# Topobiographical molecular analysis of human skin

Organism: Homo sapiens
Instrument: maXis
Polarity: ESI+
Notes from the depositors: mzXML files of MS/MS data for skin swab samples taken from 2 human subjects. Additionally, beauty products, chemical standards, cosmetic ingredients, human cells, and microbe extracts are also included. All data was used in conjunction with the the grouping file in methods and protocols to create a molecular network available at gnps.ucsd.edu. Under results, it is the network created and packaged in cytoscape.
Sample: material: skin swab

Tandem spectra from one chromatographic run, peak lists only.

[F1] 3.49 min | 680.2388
(125.0546 3)
(145.1117 3)
(186.0964 3)
(203.0706 3)
(245.1571 4)
(266.0129 3)
(300.1814 3)
(302.0098 4)
(309.1203 3)
(337.1043 49)
(337.1554 4)
(337.3005 3)
(338.1064 10)
(339.1104 4)
(340.7195 3)
(347.7130 3)
(351.7396 3)
(365.1349 100)
(366.1399 28)
(367.1437 10)
(375.0565 3)
(389.0771 3)
(396.2116 3)
(433.0879 3)
(465.2879 3)
(587.0967 3)
(652.0413 3)
(670.7495 4)

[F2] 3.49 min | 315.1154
(105.0321 27)
(106.0347 5)
(133.0650 5)
(149.0581 100)
(150.0607 17)
(151.0644 5)
(185.0158 5)
(185.0510 5)
(188.0597 6)
(205.0388 5)
(238.9492 5)
(261.0491 6)
(264.0515 5)
(273.0533 5)
(313.2799 6)

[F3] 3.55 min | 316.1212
(105.0329 43)
(106.0349 11)
(110.9724 6)
(122.9954 6)
(127.0747 6)
(130.9997 8)
(133.0098 9)
(149.0592 100)
(149.1096 14)
(167.1083 6)
(177.0050 6)
(205.0443 6)
(252.0468 6)
(296.9005 7)
(301.0877 6)
(309.0396 6)

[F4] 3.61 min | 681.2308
(104.0550 3)
(123.0792 3)
(141.0663 3)
(163.0731 4)
(223.0986 4)
(259.0771 3)
(261.1227 3)
(313.1705 3)
(334.9819 3)
(337.1020 74)
(338.1082 18)
(339.1076 7)
(363.8975 3)
(365.1336 100)
(365.2109 2)
(366.1372 23)
(367.1402 6)
(414.9848 4)
(464.0575 3)
(485.0312 3)
(659.1318 3)

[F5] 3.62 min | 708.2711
(174.0235 4)
(197.0054 3)
(241.1547 3)
(249.1075 4)
(268.1507 4)
(284.1563 3)
(300.9534 4)
(321.1370 3)
(331.8745 3)
(365.1366 100)
(366.1363 26)
(367.1403 11)
(369.2038 3)
(381.1102 3)
(389.1711 3)
(393.2134 4)
(394.1326 3)
(395.9542 3)
(418.7642 3)
(437.2434 4)
(444.9137 3)
(467.0134 4)
(471.2722 4)
(493.6912 4)
(514.8026 4)
(533.3350 3)
(620.9847 4)
(624.9048 4)

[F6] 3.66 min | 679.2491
(250.0339 2)
(254.1628 2)
(276.8143 2)
(317.1765 2)
(337.1043 61)
(338.1061 10)
(339.0221 2)
(339.1158 2)
(363.9923 4)
(365.0893 2)
(365.1351 100)
(365.1867 2)
(366.1383 15)
(367.1405 5)
(368.1309 2)
(371.1084 2)
(421.1555 2)
(436.2293 2)
(461.2564 3)
(462.1236 2)
(485.0880 2)
(491.8461 3)
(556.8156 2)
(607.1601 2)
(620.0928 2)
(637.0699 2)
(639.3854 3)
(659.5554 2)

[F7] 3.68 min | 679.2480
(163.0732 4)
(164.0264 4)
(184.0729 3)
(243.0940 4)
(266.1356 4)
(331.6893 3)
(335.1744 3)
(337.1020 67)
(338.1059 11)
(339.1079 6)
(344.1473 3)
(345.1590 3)
(345.2292 3)
(365.1354 100)
(366.1341 32)
(367.1415 4)
(427.7579 3)
(501.9545 5)
(502.2263 3)
(546.8254 3)
(553.0215 4)
(563.0627 4)
(637.3152 4)
(649.3471 3)

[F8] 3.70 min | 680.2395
(181.1205 3)
(185.0858 3)
(229.0651 3)
(249.1982 3)
(266.1163 3)
(285.0448 4)
(323.1885 3)
(337.1031 56)
(338.1086 17)
(365.1333 100)
(366.1396 34)
(367.1433 7)
(368.1459 3)
(377.2139 3)
(448.7881 3)
(470.7539 3)
(535.9317 3)
(544.7912 4)
(554.2193 3)
(639.1488 3)
(677.1278 3)

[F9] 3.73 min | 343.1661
(81.9547 3)
(105.0318 50)
(106.0356 8)
(143.0924 3)
(163.0745 100)
(164.0776 21)
(171.9784 3)
(176.9440 3)
(211.2078 3)
(221.1104 3)
(224.8957 3)
(227.0176 3)
(235.9649 3)
(243.0042 3)
(251.0723 3)
(264.0996 3)
(265.0050 3)
(295.0978 4)
(300.1982 3)
(302.1442 3)
(324.1507 3)
(341.2645 3)

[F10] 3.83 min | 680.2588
(167.1038 3)
(210.1370 3)
(243.1466 3)
(253.9502 3)
(307.1826 3)
(319.0519 3)
(337.1033 59)
(338.1078 8)
(339.1096 2)
(356.1412 3)
(364.0942 3)
(364.1869 2)
(365.1332 100)
(366.1386 22)
(366.1875 3)
(367.1344 7)
(368.1443 3)
(384.2325 3)
(385.1527 3)
(406.1940 3)
(428.0744 3)
(447.2013 3)
(459.0509 3)
(471.1203 3)
(537.2576 3)
(652.5577 3)
(653.3401 3)
(673.4126 3)

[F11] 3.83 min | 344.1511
(105.0323 52)
(106.0366 4)
(112.9899 4)
(149.0948 4)
(155.1042 5)
(163.0740 100)
(164.0737 16)
(217.0785 4)
(237.0868 4)
(241.0184 4)
(261.0196 4)
(267.0574 5)
(285.0613 4)
(293.1608 4)
(301.1308 3)
(311.2239 4)

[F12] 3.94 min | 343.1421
(97.0289 2)
(105.0331 26)
(106.0356 2)
(117.0646 3)
(117.9029 3)
(123.0451 2)
(131.0838 3)
(145.0636 2)
(149.0925 3)
(157.0492 2)
(162.1907 2)
(163.0400 2)
(163.0745 100)
(164.0782 14)
(165.0900 2)
(171.0333 3)
(245.0478 3)
(252.1477 3)
(257.0903 2)
(267.0674 3)
(270.0747 2)
(295.1900 3)
(298.9216 2)
(301.0221 2)
(301.1389 2)
(311.2207 2)
(316.1504 3)
(324.0934 2)

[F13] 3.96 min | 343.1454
(88.9555 4)
(105.0327 44)
(106.0342 9)
(135.0074 5)
(163.0743 100)
(164.0772 25)
(196.0686 5)
(219.1104 5)
(226.0002 4)
(229.1403 4)
(233.0703 3)
(233.1453 4)
(271.1081 5)
(276.9498 4)
(282.1119 4)
(293.0486 4)
(302.1468 3)

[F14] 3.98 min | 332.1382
(87.9085 3)
(105.0315 38)
(106.0366 5)
(149.0586 100)
(150.0605 19)
(163.0046 4)
(231.9900 4)
(233.0815 4)
(263.1020 5)
(273.0593 4)
(313.1139 4)

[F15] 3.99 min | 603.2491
(105.0318 6)
(121.0647 4)
(173.0541 4)
(182.9954 3)
(193.1232 3)
(197.0090 3)
(232.7659 3)
(234.0507 4)
(251.0721 3)
(261.1081 27)
(262.1119 4)
(263.1166 4)
(265.1343 4)
(325.2252 3)
(365.1335 100)
(366.1383 30)
(367.1417 8)
(368.1457 3)
(405.0688 3)
(405.2489 4)
(407.1723 3)
(417.0970 4)
(437.0763 4)
(521.0046 3)
(570.2753 4)

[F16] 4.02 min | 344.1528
(105.0324 50)
(106.0351 21)
(109.0996 5)
(141.1088 6)
(153.0905 6)
(163.0735 100)
(164.0773 16)
(167.0346 5)
(177.1240 5)
(233.0847 6)
(288.0300 6)
(301.1275 4)
(328.1146 5)

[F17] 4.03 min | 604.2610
(261.1068 12)
(262.1165 4)
(265.1510 4)
(272.1600 5)
(291.1222 5)
(303.1887 6)
(318.8640 8)
(333.1648 5)
(365.1365 100)
(366.1390 28)
(367.1492 6)
(368.2070 5)
(383.1424 5)
(428.1159 6)
(434.0767 5)
(434.2092 6)
(455.9725 5)
(481.4253 6)
(493.1342 5)
(496.1233 6)

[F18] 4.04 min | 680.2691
(179.0022 4)
(183.0978 3)
(207.1219 3)
(215.0244 3)
(269.1541 3)
(326.9343 3)
(330.0873 3)
(337.1049 49)
(338.1062 11)
(365.0702 3)
(365.1343 100)
(366.1367 29)
(367.1432 8)
(367.1967 2)
(388.9824 3)
(396.1793 3)
(407.0001 3)
(407.2167 3)
(414.1061 3)
(415.1101 2)
(515.0366 4)
(546.9465 3)
(558.2331 2)
(570.9691 3)
(651.5632 3)
(667.0873 3)

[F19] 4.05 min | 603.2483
(143.0853 3)
(194.9372 3)
(243.0940 4)
(255.0128 3)
(261.1073 30)
(287.1259 3)
(289.0261 4)
(291.1153 3)
(293.7945 3)
(307.1863 3)
(322.6561 4)
(333.2191 3)
(349.0818 3)
(351.0347 3)
(362.2266 3)
(365.1348 100)
(366.1376 25)
(367.1354 7)
(373.9747 4)
(423.1569 3)
(431.9418 3)
(443.0447 3)
(451.2891 3)
(456.7581 3)
(456.9876 4)
(482.1496 3)
(528.3368 4)
(543.1774 3)

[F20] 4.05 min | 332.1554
(105.0308 23)
(106.0355 4)
(139.9586 4)
(149.0587 100)
(150.0407 4)
(150.0629 23)
(151.0629 4)
(159.0211 4)
(172.0983 5)
(189.0449 4)
(220.0532 4)
(251.0880 5)
(255.0223 3)
(279.2009 4)
(285.9417 4)
(288.0771 5)
(293.2155 6)
(295.1831 4)

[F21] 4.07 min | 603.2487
(215.0128 4)
(228.1724 3)
(233.0301 3)
(236.9617 3)
(245.1444 3)
(251.1008 3)
(261.1089 34)
(262.1171 3)
(263.1133 3)
(289.1311 3)
(305.0056 4)
(312.9102 3)
(337.0991 3)
(344.1628 3)
(365.1339 100)
(366.1388 29)
(367.1438 5)
(368.1538 3)
(369.2188 3)
(379.2337 3)
(411.9608 3)
(414.9442 3)
(420.1239 3)
(470.0599 3)
(486.2097 3)
(518.3087 3)

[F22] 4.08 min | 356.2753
(93.0500 5)
(105.0316 7)
(123.0417 6)
(140.1438 7)
(145.9966 4)
(147.1134 4)
(149.0628 5)
(150.0627 4)
(158.9660 4)
(163.0733 16)
(172.9392 3)
(193.0958 4)
(197.0304 4)
(197.0806 3)
(217.1374 3)
(218.1434 3)
(219.0135 5)
(249.2015 4)
(296.0481 3)
(296.0857 4)
(298.9595 4)
(356.2781 100)

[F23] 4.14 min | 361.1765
(105.0334 32)
(106.0352 3)
(135.0443 3)
(163.0746 100)
(164.0783 17)
(165.0822 2)
(191.1363 2)
(221.1190 3)
(223.1013 3)
(231.1731 2)
(233.0723 3)
(250.0808 3)
(261.1090 2)
(281.1375 3)
(295.1830 3)
(301.1598 2)
(316.1113 3)
(323.0846 2)

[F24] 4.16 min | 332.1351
(105.0331 28)
(106.0354 3)
(115.0768 3)
(149.0582 100)
(150.0620 14)
(201.1115 3)
(219.0543 4)
(254.0166 3)
(289.1035 4)
(297.2838 3)

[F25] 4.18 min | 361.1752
(101.9705 3)
(105.0327 43)
(106.0344 7)
(107.0390 3)
(149.0585 3)
(163.0741 100)
(164.0766 30)
(165.0823 6)
(178.9995 3)
(197.0163 3)
(224.9106 3)
(246.9967 3)
(257.1285 3)
(275.0440 3)
(313.0964 3)
(323.0348 3)
(324.1936 4)
(343.1232 3)
(359.2058 3)

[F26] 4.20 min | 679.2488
(131.0862 2)
(215.0186 2)
(333.1504 3)
(337.1046 73)
(338.1065 15)
(339.1072 3)
(341.2111 2)
(344.1628 2)
(364.1933 2)
(365.1349 100)
(365.9749 3)
(366.1367 27)
(367.1395 5)
(368.1470 3)
(417.0731 2)
(473.2940 2)
(592.3635 2)
(606.3618 2)

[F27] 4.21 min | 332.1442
(105.0334 20)
(106.0368 4)
(107.0062 4)
(149.0319 4)
(149.0593 100)
(150.0622 14)
(184.1351 4)
(197.0136 4)
(217.0759 4)
(221.1016 4)
(243.0673 4)
(249.0164 4)
(262.0230 3)
(269.1183 6)
(284.1192 5)
(290.0005 3)

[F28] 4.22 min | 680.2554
(105.0334 5)
(133.0672 3)
(164.0852 4)
(165.0901 3)
(195.1040 4)
(226.0691 3)
(230.1348 4)
(240.0813 4)
(244.8955 3)
(255.9696 3)
(283.0279 3)
(336.1875 3)
(336.6798 3)
(337.1040 79)
(337.9432 3)
(338.1081 11)
(339.1101 4)
(364.2314 4)
(365.0818 3)
(365.1346 100)
(366.1349 24)
(367.1413 6)
(376.0040 3)
(393.7180 4)
(499.8948 4)
(590.8549 4)
(598.1310 3)
(618.1340 4)

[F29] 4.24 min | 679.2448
(105.0324 3)
(123.0461 2)
(125.0634 3)
(150.0652 3)
(154.0835 3)
(175.1109 3)
(285.0718 3)
(311.9613 4)
(337.1032 61)
(338.1043 13)
(338.1551 2)
(338.9599 3)
(339.1148 3)
(339.9673 2)
(340.1130 4)
(365.1345 100)
(365.1896 4)
(366.1364 27)
(367.1412 4)
(371.0510 2)
(380.1054 2)
(382.9869 3)
(441.2558 3)
(444.0960 3)
(457.1367 3)
(518.3177 3)
(520.6151 2)
(574.0900 3)

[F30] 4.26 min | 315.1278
(105.0331 25)
(106.0387 4)
(149.0587 100)
(150.0611 11)
(151.0579 5)
(158.9609 6)
(169.0214 6)
(183.0896 5)
(187.0329 7)
(193.0873 6)
(207.1790 5)
(220.9949 5)
(234.1907 5)
(255.0254 5)
(272.0779 5)
